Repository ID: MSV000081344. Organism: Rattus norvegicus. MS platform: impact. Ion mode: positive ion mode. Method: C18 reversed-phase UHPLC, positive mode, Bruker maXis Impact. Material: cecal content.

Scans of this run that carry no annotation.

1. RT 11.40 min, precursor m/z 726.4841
726.4842 100
623.3919 4
563.3661 4
505.3290 4
497.3164 4
468.2903 4
410.2509 4
389.2446 4
175.1315 4
117.0884 5

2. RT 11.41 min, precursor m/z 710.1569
679.4552 80
563.3669 67
475.3032 96
447.2859 100
446.2796 77
409.2612 75
389.2442 89
175.1299 77
157.1194 73
117.0896 69

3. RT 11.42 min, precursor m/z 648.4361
648.4352 100
621.4121 7
563.3697 7
505.3284 7
496.3274 4
467.3019 5
447.2863 9
409.2642 5
389.2449 7
117.0891 4

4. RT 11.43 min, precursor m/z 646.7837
621.4084 57
563.3711 58
505.3285 69
467.3044 36
447.2863 100
438.2843 55
409.2625 48
389.2460 62
380.2421 45
117.0890 36

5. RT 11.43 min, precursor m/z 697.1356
697.1331 100
621.4096 4
511.3333 5
505.3261 4
453.2918 5
447.2862 4
424.2690 6
395.2455 4
361.2118 4
117.0885 5

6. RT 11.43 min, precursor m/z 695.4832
692.4538 100
651.4138 62
621.4111 57
563.3699 66
505.3301 58
482.3102 55
409.2614 56
389.2437 64
175.1295 63
117.0887 79

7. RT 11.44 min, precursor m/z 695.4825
692.4633 73
679.4509 71
651.4190 78
563.3716 66
505.3281 100
453.2921 80
447.2856 64
424.2668 67
409.2651 71
175.1293 70

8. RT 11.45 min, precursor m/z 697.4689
697.4674 100
679.4499 8
453.2903 9
447.2881 7
419.2529 6
409.2630 6
395.2473 9
389.2469 6
175.1301 8
117.0885 8

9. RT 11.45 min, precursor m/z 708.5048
679.4560 67
621.4122 64
563.3687 71
505.3323 59
475.3042 71
467.3047 59
447.2867 82
417.2591 56
175.1286 62
117.0896 100

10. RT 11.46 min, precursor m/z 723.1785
721.4681 59
721.1503 45
697.4681 85
697.1329 100
679.4500 49
621.4130 50
555.3583 46
439.2759 62
175.1293 49
117.0882 63

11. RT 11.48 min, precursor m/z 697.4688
697.4691 100
679.4509 5
447.2894 6
438.2859 5
424.2662 6
419.2552 6
409.2607 5
395.2452 5
226.9467 6
117.0890 6

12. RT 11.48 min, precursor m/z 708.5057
706.4578 69
679.4498 90
505.3274 80
504.3181 63
475.3028 75
447.2847 93
446.2794 87
389.2451 69
133.0831 79
117.0902 100

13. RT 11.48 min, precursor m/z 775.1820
775.1833 100
726.4811 3
505.3262 3
461.2881 4
447.2828 5
409.2602 5
175.1297 3
117.0891 7
115.0733 4
99.0792 7

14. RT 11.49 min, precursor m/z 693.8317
679.4517 85
477.2979 66
467.3022 75
453.2859 93
447.2859 100
424.2650 76
419.2580 85
409.2616 70
175.1304 94
117.0890 74

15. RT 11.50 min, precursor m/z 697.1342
697.1337 100
679.4521 4
651.4213 3
505.3239 4
482.3093 4
453.2896 3
447.2854 4
424.2666 4
395.2459 3
117.0893 3

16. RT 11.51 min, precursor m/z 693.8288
651.4219 71
621.4094 72
511.3304 77
482.3116 100
447.2829 87
438.2811 65
419.2579 73
389.2463 68
175.1307 78
117.0888 83

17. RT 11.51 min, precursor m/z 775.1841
775.1818 100
621.4136 4
454.2778 3
431.2759 4
177.1138 3
175.1306 5
157.1222 4
157.1020 3
117.0888 9
115.0719 4

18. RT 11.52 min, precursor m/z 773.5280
769.4753 40
723.4710 38
679.4471 53
483.2986 40
447.2838 40
233.1712 42
175.1295 71
157.1180 48
117.0894 100
87.0426 49

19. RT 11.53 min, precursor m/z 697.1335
697.1349 100
621.4118 3
505.3292 3
482.3090 4
467.3018 3
453.2889 5
447.2863 4
424.2696 4
419.2532 5
389.2442 3

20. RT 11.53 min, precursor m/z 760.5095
760.5079 100
711.8100 5
711.4737 5
496.3208 3
461.2853 3
447.2857 3
409.2628 4
117.0896 8
99.0783 4
87.0437 4

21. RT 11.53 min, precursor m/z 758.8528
756.5071 61
755.8323 61
755.5004 100
679.4432 56
563.3699 55
175.1282 70
157.1209 53
117.0886 89
115.0733 51
87.0434 46

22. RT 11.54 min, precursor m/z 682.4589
682.4585 100
679.4529 6
607.3919 5
563.3720 5
460.2947 5
447.2849 5
438.2841 5
433.2733 5
402.2553 5
117.0901 5

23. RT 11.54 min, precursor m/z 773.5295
769.8383 65
723.4787 56
679.4572 90
512.3163 59
489.3191 66
447.2904 61
389.2489 56
157.1203 68
117.0896 100
99.0796 72

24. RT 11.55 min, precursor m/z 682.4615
682.4598 100
679.4520 8
665.4363 4
621.4108 4
607.3947 4
505.3259 4
447.2830 3
433.2719 4
409.2652 4
402.2560 5

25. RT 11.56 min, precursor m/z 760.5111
760.5078 100
679.4487 4
467.3038 4
432.2653 3
389.2466 5
175.1293 4
157.1203 3
133.0842 4
117.0897 5
99.0784 5

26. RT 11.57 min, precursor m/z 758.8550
755.5061 52
505.3357 51
467.3048 52
447.2875 81
438.2864 48
233.1741 54
175.1285 82
151.0834 48
117.0887 100
99.0782 60

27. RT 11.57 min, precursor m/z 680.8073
678.9438 67
665.4337 80
505.3239 84
489.3181 76
460.2979 78
447.2850 96
433.2739 73
431.2752 83
409.2663 100
117.0891 97

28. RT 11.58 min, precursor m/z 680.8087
677.4533 77
607.3912 73
491.3163 72
489.3172 77
460.2940 100
447.2879 83
433.2739 75
233.1726 74
175.1304 86
117.0882 97

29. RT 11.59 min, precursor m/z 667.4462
667.4470 100
648.7747 7
648.1047 14
621.4129 7
467.3033 7
447.2879 13
438.2802 9
389.2450 7
226.9511 9
158.9600 6

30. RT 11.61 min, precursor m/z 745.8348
745.8346 100
737.4896 4
621.4127 5
467.3005 5
447.2880 5
438.2818 6
380.2427 4
175.1294 4
157.1193 6
99.0802 4

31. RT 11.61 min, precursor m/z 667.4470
667.4489 100
648.4376 9
621.4133 7
505.3293 8
447.2884 7
409.2616 7
389.2467 6
380.2391 5
226.9499 7
158.9625 7

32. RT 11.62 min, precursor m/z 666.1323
663.4460 100
663.1081 99
662.7702 71
621.4093 48
563.3737 51
505.3299 53
447.2894 60
409.2630 46
226.9477 65
158.9613 56

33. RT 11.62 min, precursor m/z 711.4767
711.4746 100
679.4546 8
621.4101 6
463.2828 5
447.2889 8
417.2661 8
395.2464 7
389.2479 12
388.2371 6
117.0897 6

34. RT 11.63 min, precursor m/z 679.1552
665.4332 79
607.3991 84
505.3294 81
491.3170 72
460.2975 97
447.2816 92
433.2734 84
409.2610 100
380.2424 78
117.0883 86

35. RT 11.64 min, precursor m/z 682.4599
682.4597 100
679.4502 5
665.4379 5
621.4124 4
563.3724 3
467.3033 4
447.2892 6
431.2705 4
402.2538 4
117.0897 5

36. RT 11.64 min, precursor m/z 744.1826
737.4930 92
679.4604 76
467.3065 77
447.2811 100
438.2829 95
409.2613 85
389.2482 80
233.1722 75
175.1312 82
117.0895 91

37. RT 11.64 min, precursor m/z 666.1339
663.1107 82
563.3719 91
505.3321 80
467.3087 93
447.2894 100
438.2827 89
409.2616 64
389.2466 71
226.9487 93
117.0904 72

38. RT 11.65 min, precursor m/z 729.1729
726.8195 62
726.4838 100
726.1463 95
504.3243 40
467.3025 41
447.2842 46
388.2396 37
226.9471 44
158.9612 45
117.0890 53

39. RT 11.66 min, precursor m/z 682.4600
682.4598 100
679.4519 3
505.3291 4
447.2889 4
433.2709 3
409.2620 5
402.2557 6
389.2461 3
380.2425 3
117.0902 4

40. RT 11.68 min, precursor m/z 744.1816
737.4958 54
526.3372 44
505.3297 47
447.2878 52
438.2797 48
409.2609 67
157.1202 44
117.0894 100
115.0730 44
99.0794 62

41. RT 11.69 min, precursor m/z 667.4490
667.4486 100
621.4108 6
563.3719 6
505.3312 8
467.3036 8
447.2854 8
438.2843 5
409.2613 6
389.2459 5
117.0898 6

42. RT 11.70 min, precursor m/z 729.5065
726.8224 61
726.4885 60
504.3192 72
475.2991 67
467.3029 60
447.2880 100
446.2790 68
175.1308 95
157.1196 76
117.0886 87

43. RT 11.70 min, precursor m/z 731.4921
731.4925 100
679.4548 6
563.3726 7
505.3267 7
447.2849 7
438.2826 6
417.2591 6
409.2627 6
226.9480 6
175.1315 6

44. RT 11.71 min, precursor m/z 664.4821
621.4122 74
563.3698 77
505.3287 100
467.3027 64
447.2876 100
438.2831 88
409.2606 63
389.2439 66
380.2397 74
117.0895 86

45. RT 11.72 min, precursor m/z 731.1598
731.1573 100
679.4507 3
505.3279 3
475.3020 4
447.2915 3
438.2863 3
417.2629 3
226.9493 3
157.1221 4
117.0883 4

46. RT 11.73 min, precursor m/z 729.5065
505.3240 76
447.2872 68
446.2815 77
405.2423 63
389.2499 64
388.2381 64
380.2444 65
175.1284 64
158.9616 63
117.0893 100

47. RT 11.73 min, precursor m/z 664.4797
621.4142 82
563.3724 62
505.3300 67
467.3060 64
447.2858 100
438.2842 66
409.2632 70
389.2470 70
380.2427 55
117.0898 59

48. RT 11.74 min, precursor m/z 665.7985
621.4112 92
563.3729 89
505.3299 85
496.3254 77
447.2906 99
438.2837 96
409.2631 90
389.2483 100
380.2444 70
117.0896 83

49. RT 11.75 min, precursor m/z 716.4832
716.4835 100
667.7881 6
535.3532 4
482.3102 3
453.2905 4
419.2594 4
361.2157 4
175.1294 6
172.1061 4
117.0894 4

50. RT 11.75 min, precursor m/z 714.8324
711.8136 100
711.4732 74
667.7914 65
621.4116 50
482.3106 75
453.2916 55
447.2885 49
424.2664 57
175.1310 57
117.0894 62

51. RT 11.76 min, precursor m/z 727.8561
679.4524 67
621.4145 68
533.3442 63
505.3328 67
504.3213 89
475.3052 61
467.3054 69
447.2853 100
438.2824 66
117.0891 75

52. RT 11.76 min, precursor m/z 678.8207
621.4133 91
563.3741 78
505.3303 89
489.3177 78
447.2882 96
433.2731 79
431.2754 70
409.2617 77
186.1215 81
117.0902 100

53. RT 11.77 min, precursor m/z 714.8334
709.4673 60
679.4496 63
668.1171 58
563.3641 55
467.3071 51
453.2910 73
447.2916 62
424.2683 78
175.1298 65
117.0893 100

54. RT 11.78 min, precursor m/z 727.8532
685.4278 100
563.3738 81
505.3274 64
504.3240 78
447.2880 74
438.2859 61
417.2599 76
175.1312 67
117.0899 89
99.0791 74

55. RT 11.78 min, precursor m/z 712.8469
679.4525 70
667.4513 62
621.4175 61
453.2893 61
447.2867 65
424.2671 83
419.2596 67
395.2483 74
157.1211 65
117.0892 100

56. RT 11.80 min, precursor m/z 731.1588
731.1590 100
679.4568 3
621.4124 4
563.3710 4
475.3016 5
447.2906 5
446.2803 4
417.2625 4
226.9497 4
117.0889 4

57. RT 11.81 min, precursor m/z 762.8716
761.1813 34
760.8409 71
760.5105 100
760.1792 86
679.4578 16
563.3726 19
467.3067 16
447.2888 21
226.9498 16
186.1232 15

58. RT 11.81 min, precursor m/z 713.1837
679.4582 77
651.4272 79
621.4129 84
453.2901 96
447.2869 74
438.2910 88
424.2711 100
419.2592 81
389.2495 86
175.1315 81

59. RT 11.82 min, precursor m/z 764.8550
764.8542 100
761.1718 11
496.3264 11
467.3097 14
447.2920 12
438.2882 15
409.2661 11
226.9473 16
175.1289 11
117.0901 10

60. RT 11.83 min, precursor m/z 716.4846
716.4844 100
651.4238 4
505.3311 3
482.3139 4
453.2902 5
447.2878 4
424.2699 4
409.2640 4
389.2498 3
117.0897 5
